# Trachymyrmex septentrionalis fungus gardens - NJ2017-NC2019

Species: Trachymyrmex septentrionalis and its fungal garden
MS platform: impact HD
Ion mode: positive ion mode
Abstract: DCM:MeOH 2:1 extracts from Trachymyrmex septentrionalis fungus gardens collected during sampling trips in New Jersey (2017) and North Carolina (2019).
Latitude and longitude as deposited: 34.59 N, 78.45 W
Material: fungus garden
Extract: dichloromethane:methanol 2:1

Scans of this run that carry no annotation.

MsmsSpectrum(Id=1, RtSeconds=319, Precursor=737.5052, productMz=np.array([737.5048]), rel=np.array([100]))

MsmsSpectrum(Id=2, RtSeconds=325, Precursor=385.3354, productMz=np.array([97.0349, 101.0415, 109.0737, 111.0904, 268.2855, 269.2900, 292.2877, 310.2994, 311.3014, 385.3336]), rel=np.array([20, 13, 17, 12, 100, 17, 32, 76, 26, 20]))

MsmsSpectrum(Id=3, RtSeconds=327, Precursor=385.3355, productMz=np.array([81.0391, 95.0564, 97.0360, 103.0215, 268.2876, 269.2884, 292.2867, 310.2996, 311.2981, 385.3347]), rel=np.array([14, 15, 15, 13, 100, 12, 34, 49, 35, 29]))

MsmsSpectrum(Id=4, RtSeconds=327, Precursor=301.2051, productMz=np.array([109.0739, 117.0437, 131.0604, 133.0769, 143.0610, 147.0935, 159.0952, 173.1120, 185.1138, 199.1315]), rel=np.array([13, 19, 28, 100, 9, 17, 40, 37, 16, 8]))

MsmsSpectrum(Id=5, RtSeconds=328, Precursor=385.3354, productMz=np.array([97.0731, 109.0735, 149.1102, 268.2867, 269.2887, 282.3029, 292.2892, 310.2997, 311.2961, 385.3367]), rel=np.array([12, 11, 10, 100, 21, 9, 24, 41, 17, 12]))

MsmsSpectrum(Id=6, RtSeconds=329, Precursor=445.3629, productMz=np.array([107.0581, 121.0751, 175.0910, 191.0865, 269.1775, 287.1881, 409.3397, 427.3510, 428.3537, 445.3623]), rel=np.array([27, 23, 36, 51, 35, 83, 35, 100, 41, 50]))

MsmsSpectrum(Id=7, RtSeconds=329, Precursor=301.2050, productMz=np.array([105.0416, 117.0435, 131.0607, 133.0769, 143.0635, 147.0933, 159.0958, 173.1125, 185.1132, 255.1969]), rel=np.array([18, 25, 36, 100, 11, 10, 37, 38, 21, 12]))

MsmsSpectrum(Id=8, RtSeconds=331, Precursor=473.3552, productMz=np.array([119.0598, 121.0756, 133.0771, 135.0927, 175.1281, 177.1435, 189.1452, 191.1607, 425.3362, 427.3514]), rel=np.array([47, 33, 28, 36, 100, 58, 87, 33, 34, 61]))

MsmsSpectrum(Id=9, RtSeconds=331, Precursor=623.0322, productMz=np.array([331.9444, 393.9627, 413.9710, 415.9665, 455.9838, 475.9902, 477.9850, 540.0046, 558.0159, 623.0318]), rel=np.array([11, 23, 16, 16, 18, 18, 35, 97, 32, 100]))

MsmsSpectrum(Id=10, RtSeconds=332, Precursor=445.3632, productMz=np.array([145.0783, 161.0747, 175.0916, 191.0872, 269.1771, 287.1892, 409.3390, 427.3513, 428.3533, 445.3634]), rel=np.array([33, 30, 49, 50, 58, 70, 40, 100, 39, 80]))

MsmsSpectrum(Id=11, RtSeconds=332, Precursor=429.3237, productMz=np.array([95.0560, 107.0585, 109.0736, 121.0751, 133.0765, 135.0936, 145.0775, 159.0946, 161.1119, 257.1801]), rel=np.array([74, 95, 100, 61, 72, 80, 71, 60, 62, 60]))

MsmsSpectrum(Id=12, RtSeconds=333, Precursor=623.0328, productMz=np.array([331.9446, 393.9649, 413.9707, 415.9651, 455.9827, 475.9898, 477.9854, 540.0044, 558.0153, 623.0321]), rel=np.array([11, 20, 16, 13, 19, 19, 35, 89, 31, 100]))

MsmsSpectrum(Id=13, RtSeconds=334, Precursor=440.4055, productMz=np.array([95.0560, 102.0629, 109.0748, 147.0949, 283.2513, 284.2531, 300.2781, 340.3115, 341.3147, 440.4053]), rel=np.array([9, 7, 8, 6, 78, 14, 18, 100, 24, 46]))

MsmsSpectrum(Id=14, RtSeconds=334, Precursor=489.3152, productMz=np.array([105.0408, 121.0752, 161.1128, 171.0972, 471.3040, 472.3030, 487.3104, 487.3583, 487.4062, 489.3149]), rel=np.array([8, 14, 8, 8, 30, 9, 25, 23, 11, 100]))

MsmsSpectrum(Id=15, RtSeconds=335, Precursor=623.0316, productMz=np.array([331.9448, 393.9630, 413.9722, 415.9679, 455.9828, 475.9905, 477.9855, 540.0048, 558.0143, 623.0319]), rel=np.array([10, 22, 13, 14, 20, 21, 32, 92, 28, 100]))

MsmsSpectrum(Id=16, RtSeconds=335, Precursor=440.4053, productMz=np.array([121.0748, 147.0929, 159.0951, 189.1434, 283.2505, 284.2563, 300.2775, 340.3127, 341.3146, 440.4066]), rel=np.array([19, 14, 12, 13, 79, 15, 12, 100, 31, 59]))

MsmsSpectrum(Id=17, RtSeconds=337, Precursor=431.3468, productMz=np.array([95.0569, 109.0727, 123.0902, 161.1116, 173.1138, 177.1076, 189.1445, 257.1740, 429.3135, 431.3449]), rel=np.array([44, 49, 41, 41, 41, 53, 40, 43, 100, 41]))

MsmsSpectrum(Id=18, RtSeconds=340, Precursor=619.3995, productMz=np.array([147.0212, 165.0333, 189.1451, 203.1614, 393.9644, 437.3366, 475.9901, 477.9857, 540.0043, 558.0167]), rel=np.array([87, 34, 25, 34, 23, 32, 24, 36, 100, 31]))

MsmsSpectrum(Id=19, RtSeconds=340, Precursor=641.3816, productMz=np.array([81.0391, 147.0939, 187.0188, 329.2007, 333.2312, 334.2354, 638.4148, 639.3725, 639.4890, 641.3827]), rel=np.array([8, 6, 5, 11, 71, 12, 10, 14, 6, 100]))

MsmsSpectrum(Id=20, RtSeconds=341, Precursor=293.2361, productMz=np.array([67.0207, 81.0387, 93.0409, 95.0564, 107.0576, 109.0734, 121.0741, 131.0614, 135.0928, 145.0773]), rel=np.array([24, 81, 21, 100, 25, 30, 20, 20, 22, 16]))

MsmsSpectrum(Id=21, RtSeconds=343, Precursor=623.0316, productMz=np.array([393.9636, 413.9707, 455.9839, 475.9895, 477.9854, 540.0040, 558.0164, 619.4417, 620.4417, 623.0314]), rel=np.array([22, 13, 20, 22, 38, 96, 28, 14, 21, 100]))

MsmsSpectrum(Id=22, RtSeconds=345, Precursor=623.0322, productMz=np.array([393.9641, 413.9716, 415.9676, 455.9827, 475.9892, 477.9866, 540.0041, 558.0167, 620.4423, 623.0316]), rel=np.array([19, 12, 12, 17, 17, 30, 83, 25, 16, 100]))

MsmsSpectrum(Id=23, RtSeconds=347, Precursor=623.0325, productMz=np.array([393.9635, 413.9710, 415.9667, 427.3520, 455.9826, 475.9892, 477.9862, 540.0034, 558.0149, 623.0314]), rel=np.array([20, 13, 12, 12, 19, 19, 39, 91, 29, 100]))

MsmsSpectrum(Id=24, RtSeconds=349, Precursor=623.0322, productMz=np.array([331.9455, 393.9637, 413.9722, 415.9652, 455.9833, 475.9903, 477.9861, 540.0041, 558.0148, 623.0319]), rel=np.array([11, 24, 13, 13, 18, 21, 39, 94, 33, 100]))

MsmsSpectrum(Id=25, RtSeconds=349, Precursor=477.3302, productMz=np.array([175.1269, 225.0307, 251.0319, 299.0503, 307.0984, 355.2175, 363.1642, 371.2159, 475.3310, 477.3318]), rel=np.array([11, 16, 39, 16, 53, 23, 23, 21, 16, 100]))

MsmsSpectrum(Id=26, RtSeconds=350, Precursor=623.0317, productMz=np.array([147.0208, 393.9638, 413.9713, 415.9665, 455.9843, 475.9901, 477.9861, 540.0045, 558.0156, 623.0319]), rel=np.array([20, 22, 14, 14, 20, 22, 38, 93, 30, 100]))

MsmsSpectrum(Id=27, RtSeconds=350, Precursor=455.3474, productMz=np.array([119.0588, 121.0760, 133.0773, 147.0941, 163.1265, 175.1279, 189.1454, 191.1609, 201.1449, 203.1619]), rel=np.array([27, 31, 25, 32, 27, 25, 84, 73, 41, 100]))

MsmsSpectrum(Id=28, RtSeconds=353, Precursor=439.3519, productMz=np.array([121.0753, 133.0766, 135.0925, 147.0940, 149.1097, 163.1266, 189.1449, 191.1607, 203.1618, 205.1773]), rel=np.array([21, 19, 24, 19, 19, 19, 48, 59, 100, 22]))

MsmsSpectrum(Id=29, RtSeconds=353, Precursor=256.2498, productMz=np.array([74.0324, 88.0465, 102.0615, 116.0803, 162.1047, 256.2481]), rel=np.array([5, 8, 14, 5, 5, 100]))

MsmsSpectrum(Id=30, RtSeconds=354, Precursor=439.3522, productMz=np.array([121.0753, 133.0765, 135.0930, 147.0940, 149.1090, 189.1448, 191.1606, 203.1618, 204.1659, 205.1768]), rel=np.array([18, 17, 18, 18, 17, 44, 68, 100, 18, 21]))

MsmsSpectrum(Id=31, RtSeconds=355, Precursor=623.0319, productMz=np.array([331.9435, 393.9645, 413.9697, 415.9670, 455.9846, 475.9895, 477.9856, 540.0039, 558.0157, 623.0314]), rel=np.array([11, 20, 12, 12, 18, 19, 36, 92, 31, 100]))

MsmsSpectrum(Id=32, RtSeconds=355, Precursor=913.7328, productMz=np.array([163.1270, 191.1606, 203.1620, 205.1778, 249.1707, 393.3441, 411.3563, 412.3591, 439.3515, 440.3556]), rel=np.array([11, 75, 39, 13, 30, 11, 100, 29, 83, 32]))

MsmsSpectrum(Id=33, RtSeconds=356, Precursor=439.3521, productMz=np.array([109.0733, 121.0752, 133.0770, 135.0927, 147.0943, 149.1104, 189.1454, 191.1604, 203.1619, 205.1769]), rel=np.array([17, 18, 20, 23, 19, 20, 51, 62, 100, 28]))

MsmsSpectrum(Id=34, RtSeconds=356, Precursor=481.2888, productMz=np.array([355.2160, 356.2191, 357.2235, 373.2253, 479.3128, 479.3478, 481.2886]), rel=np.array([48, 13, 2, 2, 1, 2, 100]))

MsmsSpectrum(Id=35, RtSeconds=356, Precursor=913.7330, productMz=np.array([163.1269, 191.1603, 192.1644, 203.1619, 249.1703, 393.3441, 411.3557, 412.3595, 439.3516, 440.3545]), rel=np.array([11, 80, 15, 34, 38, 15, 100, 31, 100, 29]))

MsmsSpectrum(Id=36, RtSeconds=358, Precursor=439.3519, productMz=np.array([119.0594, 121.0746, 135.0926, 147.0944, 149.1096, 189.1446, 191.1602, 203.1614, 204.1648, 205.1776]), rel=np.array([20, 22, 19, 19, 20, 50, 69, 100, 19, 22]))

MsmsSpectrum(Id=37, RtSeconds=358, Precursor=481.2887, productMz=np.array([355.2161, 356.2201, 357.2226, 373.2256, 479.2722, 479.3462, 481.2884]), rel=np.array([45, 11, 1, 3, 1, 2, 100]))

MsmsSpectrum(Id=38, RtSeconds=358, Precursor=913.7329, productMz=np.array([191.1608, 192.1650, 203.1616, 205.1770, 249.1698, 393.3449, 411.3569, 412.3591, 439.3518, 440.3546]), rel=np.array([84, 12, 41, 14, 34, 13, 100, 30, 86, 30]))

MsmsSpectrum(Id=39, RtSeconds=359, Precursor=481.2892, productMz=np.array([140.0471, 168.0446, 355.2162, 356.2200, 357.2257, 373.2253, 478.3341, 479.3073, 481.2886]), rel=np.array([2, 4, 51, 13, 2, 1, 1, 2, 100]))

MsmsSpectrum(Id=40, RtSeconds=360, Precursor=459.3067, productMz=np.array([107.0577, 135.0920, 149.1095, 163.1276, 177.1447, 191.1601, 203.1614, 315.2208, 411.3531, 457.3456]), rel=np.array([6, 6, 16, 10, 6, 5, 7, 15, 5, 100]))

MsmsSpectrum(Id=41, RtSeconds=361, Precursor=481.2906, productMz=np.array([135.0939, 140.0474, 168.0453, 355.2155, 356.2201, 421.2878, 478.3355, 479.2944, 479.3449, 481.2902]), rel=np.array([4, 3, 7, 53, 12, 4, 8, 13, 8, 100]))

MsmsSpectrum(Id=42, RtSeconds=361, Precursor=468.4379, productMz=np.array([102.0632, 311.2850, 312.2886, 328.3102, 368.3451, 369.3486, 465.3290, 466.2998, 466.3285, 468.4366]), rel=np.array([13, 56, 13, 13, 100, 33, 7, 4, 5, 50]))

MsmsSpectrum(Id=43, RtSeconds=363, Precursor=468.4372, productMz=np.array([102.0641, 123.0917, 311.2838, 312.2873, 328.3094, 329.3162, 368.3439, 369.3488, 453.3341, 468.4377]), rel=np.array([17, 7, 76, 19, 14, 6, 100, 33, 9, 60]))

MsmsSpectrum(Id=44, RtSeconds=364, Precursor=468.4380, productMz=np.array([102.0624, 311.2842, 312.2870, 328.3123, 368.3442, 369.3492, 370.3511, 453.3337, 465.3281, 468.4361]), rel=np.array([9, 63, 14, 13, 100, 22, 5, 7, 5, 54]))

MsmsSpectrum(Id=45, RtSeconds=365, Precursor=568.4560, productMz=np.array([102.0627, 123.0907, 311.2845, 312.2881, 368.3457, 369.3476, 394.3595, 565.4401, 566.4352, 568.4562]), rel=np.array([10, 16, 37, 8, 100, 37, 6, 9, 8, 23]))

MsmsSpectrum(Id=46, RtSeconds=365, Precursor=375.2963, productMz=np.array([157.0793, 195.1012, 223.1302, 225.1462, 234.1256, 235.1333, 249.1472, 250.1556, 251.1633, 375.2952]), rel=np.array([26, 15, 23, 14, 14, 36, 62, 51, 22, 100]))

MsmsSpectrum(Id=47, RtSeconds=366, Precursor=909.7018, productMz=np.array([189.1439, 203.1620, 205.1410, 249.1705, 409.3400, 410.3440, 437.3336, 438.3397, 455.3492, 456.3489]), rel=np.array([15, 51, 63, 17, 100, 36, 50, 17, 52, 19]))

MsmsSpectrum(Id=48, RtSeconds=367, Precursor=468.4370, productMz=np.array([102.0636, 109.0725, 123.0913, 311.2828, 312.2877, 328.3099, 368.3445, 369.3476, 370.3503, 468.4361]), rel=np.array([7, 4, 5, 76, 16, 7, 100, 26, 5, 55]))

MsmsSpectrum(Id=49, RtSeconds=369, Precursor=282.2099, productMz=np.array([134.0722, 135.0759, 210.1097, 211.1183, 282.2095]), rel=np.array([86, 6, 8, 11, 100]))

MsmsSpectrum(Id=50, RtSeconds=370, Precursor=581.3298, productMz=np.array([159.0432, 177.0338, 363.2418, 461.2837, 521.3062, 522.3077, 578.6575, 579.3859, 579.6573, 581.3282]), rel=np.array([9, 30, 10, 29, 100, 34, 24, 10, 12, 90]))

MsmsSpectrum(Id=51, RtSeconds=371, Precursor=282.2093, productMz=np.array([134.0721, 135.0749, 170.0763, 210.1111, 211.1180, 224.1275, 282.2094]), rel=np.array([75, 7, 2, 8, 12, 2, 100]))

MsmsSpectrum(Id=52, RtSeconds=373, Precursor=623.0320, productMz=np.array([331.9446, 393.9639, 413.9704, 415.9660, 455.9817, 475.9894, 477.9863, 540.0041, 558.0148, 623.0319]), rel=np.array([10, 18, 10, 10, 14, 18, 32, 82, 28, 100]))

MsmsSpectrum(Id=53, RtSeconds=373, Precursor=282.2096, productMz=np.array([119.0490, 134.0721, 135.0748, 170.0758, 196.0917, 210.1103, 211.1183, 212.1232, 282.2095]), rel=np.array([2, 100, 6, 2, 2, 10, 14, 3, 95]))

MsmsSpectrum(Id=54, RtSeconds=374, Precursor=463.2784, productMz=np.array([95.0559, 109.0738, 135.0947, 157.0790, 355.2159, 356.2188, 373.2265, 461.3587, 463.2778]), rel=np.array([1, 1, 1, 1, 39, 11, 3, 1, 100]))

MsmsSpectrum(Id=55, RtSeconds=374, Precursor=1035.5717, productMz=np.array([259.1561, 260.1570, 561.2661, 593.2761, 969.5720, 970.5804, 971.5835, 1002.5720, 1003.5773, 1035.5669]), rel=np.array([32, 13, 22, 17, 31, 24, 15, 63, 34, 100]))

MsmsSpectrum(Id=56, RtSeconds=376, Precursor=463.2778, productMz=np.array([131.0215, 355.2157, 356.2192, 357.2201, 373.2280, 463.2778]), rel=np.array([1, 35, 10, 1, 2, 100]))

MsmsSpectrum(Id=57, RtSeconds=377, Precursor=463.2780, productMz=np.array([109.0736, 131.0223, 355.2160, 356.2199, 357.2242, 373.2260, 463.2774]), rel=np.array([1, 1, 40, 9, 2, 2, 100]))

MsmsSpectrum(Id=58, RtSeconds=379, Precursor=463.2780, productMz=np.array([131.0246, 140.0474, 168.0459, 355.2157, 356.2198, 357.2315, 460.3464, 460.4456, 461.4540, 463.2779]), rel=np.array([2, 3, 5, 37, 11, 2, 4, 2, 2, 100]))

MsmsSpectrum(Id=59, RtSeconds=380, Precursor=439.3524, productMz=np.array([95.0568, 121.0760, 133.0780, 135.0925, 149.1113, 177.1439, 189.1463, 191.1609, 203.1616, 219.1587]), rel=np.array([26, 31, 26, 40, 31, 22, 56, 47, 100, 34]))

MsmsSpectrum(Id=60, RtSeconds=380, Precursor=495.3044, productMz=np.array([109.0739, 355.2156, 356.2186, 357.2242, 373.2281, 463.2802, 493.2894, 493.3283, 493.3847, 495.3049]), rel=np.array([1, 27, 5, 1, 2, 1, 1, 1, 4, 100]))

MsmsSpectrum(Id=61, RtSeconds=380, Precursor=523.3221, productMz=np.array([159.0437, 365.2577, 381.2932, 382.2970, 403.2746, 404.2786, 463.2985, 464.3033, 465.3033, 523.3217]), rel=np.array([4, 16, 15, 4, 14, 4, 78, 23, 4, 100]))

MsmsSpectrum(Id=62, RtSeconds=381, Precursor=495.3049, productMz=np.array([163.0520, 189.1436, 203.1643, 355.2168, 356.2201, 373.2279, 463.2785, 493.3243, 493.3808, 495.3050]), rel=np.array([1, 1, 1, 25, 7, 1, 1, 1, 2, 100]))

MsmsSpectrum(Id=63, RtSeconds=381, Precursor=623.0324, productMz=np.array([393.9640, 413.9706, 415.9684, 455.9827, 475.9889, 477.9850, 540.0039, 541.0063, 558.0158, 623.0318]), rel=np.array([22, 10, 14, 17, 18, 36, 91, 11, 30, 100]))

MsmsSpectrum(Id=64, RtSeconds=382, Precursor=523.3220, productMz=np.array([159.0439, 365.2581, 366.2617, 381.2927, 382.2964, 403.2751, 463.2985, 464.3019, 465.3052, 523.3214]), rel=np.array([5, 16, 4, 17, 5, 14, 82, 25, 4, 100]))

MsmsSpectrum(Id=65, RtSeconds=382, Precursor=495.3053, productMz=np.array([209.1258, 355.2157, 356.2184, 357.2194, 373.2259, 452.4165, 463.2816, 493.3275, 493.3815, 495.3047]), rel=np.array([1, 34, 7, 1, 2, 1, 1, 1, 2, 100]))

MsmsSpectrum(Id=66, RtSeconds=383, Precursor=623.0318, productMz=np.array([393.9638, 413.9697, 415.9677, 455.9823, 475.9897, 477.9843, 540.0032, 541.0079, 558.0162, 623.0314]), rel=np.array([19, 13, 13, 14, 18, 32, 87, 10, 25, 100]))

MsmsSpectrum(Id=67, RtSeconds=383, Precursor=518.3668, productMz=np.array([149.1092, 159.0432, 160.0471, 181.0281, 265.2398, 365.2579, 381.2926, 382.2962, 403.2748, 463.2982]), rel=np.array([3, 45, 3, 5, 9, 19, 55, 9, 18, 100]))

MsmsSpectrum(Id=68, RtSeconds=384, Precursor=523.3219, productMz=np.array([159.0435, 181.0278, 365.2583, 381.2926, 382.2959, 403.2757, 463.2989, 464.3023, 465.3044, 523.3215]), rel=np.array([6, 5, 18, 19, 5, 14, 89, 26, 5, 100]))

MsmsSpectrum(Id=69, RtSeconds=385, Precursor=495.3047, productMz=np.array([135.0930, 191.1598, 203.1620, 355.2167, 356.2202, 357.2294, 373.2251, 437.3388, 452.4206, 495.3051]), rel=np.array([2, 5, 4, 41, 10, 2, 2, 5, 2, 100]))

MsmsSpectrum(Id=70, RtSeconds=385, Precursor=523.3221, productMz=np.array([159.0435, 181.0274, 365.2578, 366.2612, 381.2932, 382.2970, 403.2757, 463.2987, 464.3023, 523.3217]), rel=np.array([6, 5, 19, 5, 18, 6, 16, 92, 27, 100]))

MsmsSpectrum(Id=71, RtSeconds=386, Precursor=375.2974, productMz=np.array([157.0795, 195.0985, 209.1158, 223.1330, 234.1240, 235.1346, 249.1489, 250.1575, 251.1640, 375.2972]), rel=np.array([31, 20, 28, 26, 16, 43, 62, 62, 34, 100]))

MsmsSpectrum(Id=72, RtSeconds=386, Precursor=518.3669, productMz=np.array([159.0435, 365.2578, 381.2931, 382.2951, 403.2772, 459.3196, 460.3170, 463.2979, 515.3718, 516.3713]), rel=np.array([40, 14, 46, 9, 14, 84, 23, 100, 9, 12]))

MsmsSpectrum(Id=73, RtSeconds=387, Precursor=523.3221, productMz=np.array([159.0439, 365.2564, 381.2933, 403.2765, 460.3254, 463.3002, 464.3018, 520.3451, 521.3506, 523.3209]), rel=np.array([11, 20, 14, 14, 23, 88, 24, 27, 16, 100]))

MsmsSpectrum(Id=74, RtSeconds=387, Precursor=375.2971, productMz=np.array([157.0784, 195.0978, 209.1151, 223.1311, 235.1316, 236.1360, 249.1486, 250.1564, 251.1637, 375.2978]), rel=np.array([20, 25, 37, 30, 59, 25, 100, 96, 33, 74]))

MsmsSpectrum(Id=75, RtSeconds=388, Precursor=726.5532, productMz=np.array([145.0775, 184.0534, 245.2106, 257.2130, 259.1551, 274.2408, 275.2262, 292.2533, 528.4783, 546.4824]), rel=np.array([15, 100, 23, 29, 63, 45, 38, 18, 17, 20]))

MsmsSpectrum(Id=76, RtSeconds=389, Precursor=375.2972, productMz=np.array([157.0793, 195.0971, 209.1159, 221.1141, 223.1308, 235.1330, 249.1489, 250.1570, 251.1635, 375.2956]), rel=np.array([38, 26, 39, 22, 32, 78, 75, 85, 38, 100]))

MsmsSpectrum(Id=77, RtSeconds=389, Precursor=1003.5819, productMz=np.array([259.1562, 529.2737, 694.3729, 937.5858, 938.5886, 939.5933, 970.5818, 971.5830, 972.5918, 1003.5823]), rel=np.array([34, 15, 13, 41, 24, 12, 72, 43, 15, 100]))

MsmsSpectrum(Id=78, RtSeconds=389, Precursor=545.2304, productMz=np.array([139.0160, 209.0824, 227.0531, 237.0726, 253.0894, 255.0879, 256.0902, 303.1284, 504.1891, 543.3636]), rel=np.array([14, 15, 13, 16, 28, 100, 24, 13, 15, 14]))

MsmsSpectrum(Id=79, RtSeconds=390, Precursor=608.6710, productMz=np.array([145.0054, 177.0344, 296.3201, 297.3231, 300.3164, 352.3856, 353.3885, 356.3831, 590.6578, 608.6708]), rel=np.array([3, 18, 20, 4, 3, 20, 6, 2, 8, 100]))

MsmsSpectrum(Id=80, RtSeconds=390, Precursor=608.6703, productMz=np.array([145.0048, 177.0343, 178.0381, 296.3189, 297.3234, 352.3857, 353.3895, 590.6606, 591.6586, 608.6702]), rel=np.array([4, 26, 3, 24, 5, 17, 5, 8, 3, 100]))

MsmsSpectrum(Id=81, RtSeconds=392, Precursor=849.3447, productMz=np.array([169.0059, 170.0126, 184.0545, 288.1020, 303.0884, 304.0888, 321.0978, 846.6216, 847.5796, 849.3425]), rel=np.array([7, 5, 13, 8, 66, 11, 6, 4, 6, 100]))

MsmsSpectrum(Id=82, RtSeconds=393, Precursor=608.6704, productMz=np.array([145.0061, 177.0341, 296.3206, 297.3237, 352.3841, 353.3891, 547.2693, 548.2695, 590.6609, 608.6700]), rel=np.array([5, 22, 19, 6, 21, 5, 40, 16, 5, 100]))

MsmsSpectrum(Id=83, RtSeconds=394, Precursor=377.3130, productMz=np.array([93.0416, 142.0549, 149.1095, 157.0796, 158.0818, 159.0954, 171.0965, 211.1302, 252.1729, 377.3127]), rel=np.array([12, 13, 16, 100, 22, 84, 16, 11, 11, 89]))

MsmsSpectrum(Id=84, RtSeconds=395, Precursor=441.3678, productMz=np.array([95.0563, 121.0755, 135.0927, 149.0736, 189.1446, 191.1609, 233.1756, 235.1542, 287.2255, 441.3675]), rel=np.array([5, 4, 7, 6, 4, 6, 7, 5, 15, 100]))

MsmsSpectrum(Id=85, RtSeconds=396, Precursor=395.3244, productMz=np.array([83.0553, 157.0787, 159.0946, 185.1133, 199.1295, 211.1311, 251.1648, 253.1809, 377.3111, 395.3247]), rel=np.array([34, 74, 40, 38, 43, 100, 57, 48, 39, 37]))

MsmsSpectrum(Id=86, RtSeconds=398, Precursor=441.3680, productMz=np.array([95.0563, 121.0755, 135.0929, 149.0734, 177.1440, 189.1452, 233.1741, 287.2258, 439.3512, 441.3678]), rel=np.array([5, 5, 7, 8, 5, 6, 7, 13, 11, 100]))

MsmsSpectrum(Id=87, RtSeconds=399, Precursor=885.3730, productMz=np.array([119.0594, 441.3681, 575.2637, 649.2117, 689.2426, 767.2930, 768.2951, 807.3245, 808.3278, 885.3718]), rel=np.array([63, 39, 42, 22, 35, 64, 29, 45, 23, 100]))

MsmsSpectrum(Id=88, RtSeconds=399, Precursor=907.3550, productMz=np.array([441.3668, 442.3717, 575.2660, 576.2684, 662.3102, 903.5790, 904.5620, 905.5836, 905.6551, 907.3552]), rel=np.array([8, 3, 3, 3, 2, 4, 4, 3, 3, 100]))

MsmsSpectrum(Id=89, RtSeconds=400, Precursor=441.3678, productMz=np.array([95.0561, 135.0925, 137.1087, 149.0737, 175.1272, 189.1448, 233.1741, 287.2257, 439.3521, 441.3670]), rel=np.array([7, 9, 7, 11, 6, 7, 9, 13, 100, 55]))

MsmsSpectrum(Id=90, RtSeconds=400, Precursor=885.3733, productMz=np.array([119.0597, 515.2424, 575.2651, 576.2679, 649.2128, 689.2419, 767.2913, 768.2935, 807.3245, 885.3729]), rel=np.array([75, 22, 68, 24, 31, 36, 58, 28, 43, 100]))

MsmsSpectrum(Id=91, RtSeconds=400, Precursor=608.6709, productMz=np.array([296.3208, 297.3222, 352.3853, 353.3857, 356.3782, 547.2690, 548.2715, 590.6620, 591.6636, 608.6703]), rel=np.array([17, 5, 17, 4, 2, 16, 5, 6, 3, 100]))

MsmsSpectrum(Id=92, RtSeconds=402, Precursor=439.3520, productMz=np.array([95.0564, 121.0755, 137.1088, 149.0736, 189.1447, 207.1565, 233.1390, 233.1756, 287.2253, 439.3519]), rel=np.array([5, 5, 5, 10, 6, 5, 4, 6, 10, 100]))

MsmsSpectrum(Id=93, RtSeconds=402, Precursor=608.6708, productMz=np.array([296.3195, 297.3242, 300.3147, 352.3847, 353.3876, 547.2686, 548.2692, 590.6597, 591.6622, 608.6706]), rel=np.array([18, 5, 2, 17, 4, 9, 3, 7, 3, 100]))

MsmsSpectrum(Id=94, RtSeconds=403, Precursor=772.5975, productMz=np.array([184.0537, 257.2130, 274.2402, 275.2241, 292.2522, 300.2783, 574.5189, 575.5215, 592.5302, 593.5306]), rel=np.array([25, 28, 32, 58, 61, 100, 44, 23, 38, 21]))

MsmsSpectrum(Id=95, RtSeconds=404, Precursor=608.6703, productMz=np.array([296.3200, 297.3228, 300.3141, 352.3853, 353.3885, 356.3771, 590.6583, 591.6566, 605.4328, 608.6699]), rel=np.array([21, 5, 3, 20, 6, 3, 8, 3, 2, 100]))

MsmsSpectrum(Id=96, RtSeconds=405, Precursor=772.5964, productMz=np.array([184.0537, 257.2121, 274.2410, 275.2247, 280.2512, 292.2524, 300.2782, 574.5195, 575.5205, 592.5291]), rel=np.array([23, 29, 38, 63, 18, 64, 100, 42, 23, 44]))

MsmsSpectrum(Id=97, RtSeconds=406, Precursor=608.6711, productMz=np.array([296.3201, 297.3237, 300.3170, 313.2614, 324.3543, 352.3858, 353.3887, 590.6600, 591.6672, 608.6693]), rel=np.array([23, 5, 3, 2, 2, 17, 4, 7, 3, 100]))

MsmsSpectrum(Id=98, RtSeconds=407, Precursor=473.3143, productMz=np.array([106.0213, 249.0524, 305.1190, 306.1222, 361.1848, 362.1880, 417.2502, 418.2517, 470.3631, 471.3403]), rel=np.array([11, 32, 60, 12, 100, 22, 17, 6, 3, 6]))

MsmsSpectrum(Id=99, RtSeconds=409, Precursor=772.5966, productMz=np.array([138.0665, 184.0538, 257.2138, 274.2406, 275.2238, 292.2521, 300.2780, 556.5090, 574.5205, 592.5286]), rel=np.array([20, 60, 24, 32, 50, 55, 100, 18, 46, 36]))

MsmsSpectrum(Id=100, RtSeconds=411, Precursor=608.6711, productMz=np.array([296.3202, 297.3235, 300.3148, 352.3852, 353.3897, 356.3797, 590.6595, 591.6609, 605.4252, 608.6703]), rel=np.array([19, 4, 2, 17, 4, 2, 7, 4, 2, 100]))

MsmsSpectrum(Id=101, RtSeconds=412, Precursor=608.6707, productMz=np.array([296.3212, 297.3244, 300.3153, 352.3860, 353.3875, 590.6591, 591.6620, 605.4274, 606.4291, 608.6704]), rel=np.array([20, 4, 2, 18, 5, 6, 3, 2, 2, 100]))

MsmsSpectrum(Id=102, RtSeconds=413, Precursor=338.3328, productMz=np.array([83.0541, 97.0708, 107.0575, 109.0725, 135.0925, 139.0900, 163.1252, 256.2490, 284.2827, 338.3327]), rel=np.array([15, 12, 11, 12, 15, 12, 10, 12, 100, 11]))

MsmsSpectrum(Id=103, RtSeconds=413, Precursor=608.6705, productMz=np.array([296.3206, 297.3231, 300.3127, 338.3695, 352.3859, 353.3892, 356.3837, 590.6597, 591.6653, 608.6711]), rel=np.array([21, 5, 2, 2, 17, 5, 2, 7, 3, 100]))

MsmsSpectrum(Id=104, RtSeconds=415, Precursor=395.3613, productMz=np.array([95.0572, 109.0744, 131.0616, 133.0766, 145.0780, 147.0939, 157.0776, 159.0941, 173.1129, 395.3584]), rel=np.array([35, 32, 58, 57, 100, 65, 51, 97, 33, 93]))

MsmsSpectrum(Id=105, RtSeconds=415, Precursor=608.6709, productMz=np.array([296.3204, 297.3232, 300.3154, 338.3691, 352.3862, 353.3898, 356.3807, 590.6586, 591.6661, 608.6710]), rel=np.array([19, 5, 2, 1, 20, 5, 2, 7, 3, 100]))

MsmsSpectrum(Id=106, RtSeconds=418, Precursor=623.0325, productMz=np.array([393.9644, 413.9694, 415.9661, 455.9826, 475.9887, 477.9861, 540.0040, 558.0151, 620.7061, 623.0319]), rel=np.array([20, 12, 10, 15, 20, 31, 88, 27, 11, 100]))

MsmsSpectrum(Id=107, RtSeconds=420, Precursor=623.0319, productMz=np.array([393.9632, 413.9708, 415.9673, 455.9843, 475.9909, 477.9842, 540.0043, 558.0151, 620.7050, 623.0319]), rel=np.array([21, 13, 13, 17, 19, 32, 87, 27, 15, 100]))

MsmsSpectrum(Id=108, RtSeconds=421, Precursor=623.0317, productMz=np.array([393.9628, 413.9710, 415.9669, 455.9827, 475.9899, 477.9856, 540.0042, 558.0151, 620.7075, 623.0327]), rel=np.array([19, 14, 12, 17, 19, 35, 87, 29, 13, 100]))

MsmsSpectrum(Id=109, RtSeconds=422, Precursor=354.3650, productMz=np.array([88.0459, 102.0631, 116.0801, 158.1326, 200.1848, 284.2827, 285.2872, 286.2884, 354.3656]), rel=np.array([1, 2, 1, 2, 1, 47, 7, 1, 100]))

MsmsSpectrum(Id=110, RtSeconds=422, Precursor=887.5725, productMz=np.array([487.2473, 515.2405, 516.2450, 547.2656, 575.2634, 576.2662, 577.2715, 869.5641, 885.5583, 887.5701]), rel=np.array([4, 16, 8, 5, 67, 29, 5, 5, 100, 56]))

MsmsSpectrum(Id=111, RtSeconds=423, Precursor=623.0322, productMz=np.array([393.9631, 413.9728, 415.9652, 455.9822, 475.9896, 477.9862, 540.0049, 558.0148, 620.7053, 623.0319]), rel=np.array([25, 16, 13, 20, 22, 42, 98, 32, 15, 100]))

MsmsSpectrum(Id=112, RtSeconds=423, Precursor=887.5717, productMz=np.array([473.2295, 515.2415, 516.2459, 547.2698, 575.2648, 576.2689, 577.2703, 869.5673, 885.5566, 887.5710]), rel=np.array([4, 17, 8, 8, 67, 25, 4, 5, 100, 69]))

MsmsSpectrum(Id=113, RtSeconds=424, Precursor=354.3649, productMz=np.array([74.0268, 88.0480, 102.0637, 284.2824, 285.2858, 354.3650]), rel=np.array([1, 2, 2, 53, 8, 100]))

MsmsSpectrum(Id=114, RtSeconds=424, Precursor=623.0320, productMz=np.array([393.9638, 413.9706, 415.9668, 455.9838, 475.9902, 477.9860, 540.0042, 558.0146, 620.7073, 623.0317]), rel=np.array([22, 15, 16, 17, 21, 35, 99, 28, 17, 100]))

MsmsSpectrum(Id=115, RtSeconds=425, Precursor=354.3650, productMz=np.array([88.0446, 101.0389, 158.1308, 284.2838, 285.2898, 354.3651]), rel=np.array([2, 2, 3, 58, 5, 100]))

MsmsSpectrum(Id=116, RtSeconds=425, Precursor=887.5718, productMz=np.array([515.2402, 516.2445, 547.2697, 575.2653, 576.2661, 577.2660, 827.5518, 869.5575, 885.5568, 887.5707]), rel=np.array([11, 4, 5, 58, 22, 6, 5, 4, 100, 71]))

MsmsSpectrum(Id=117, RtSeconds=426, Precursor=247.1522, productMz=np.array([83.0289, 107.0323, 124.0616, 125.0668, 148.0640, 149.0653, 165.0917, 189.0911]), rel=np.array([4, 11, 100, 7, 32, 3, 5, 4]))

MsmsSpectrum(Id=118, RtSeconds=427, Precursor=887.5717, productMz=np.array([515.2410, 547.2653, 575.2641, 576.2695, 577.2659, 593.2715, 827.5530, 885.5584, 885.7198, 887.5726]), rel=np.array([10, 6, 46, 14, 4, 4, 6, 100, 4, 71]))
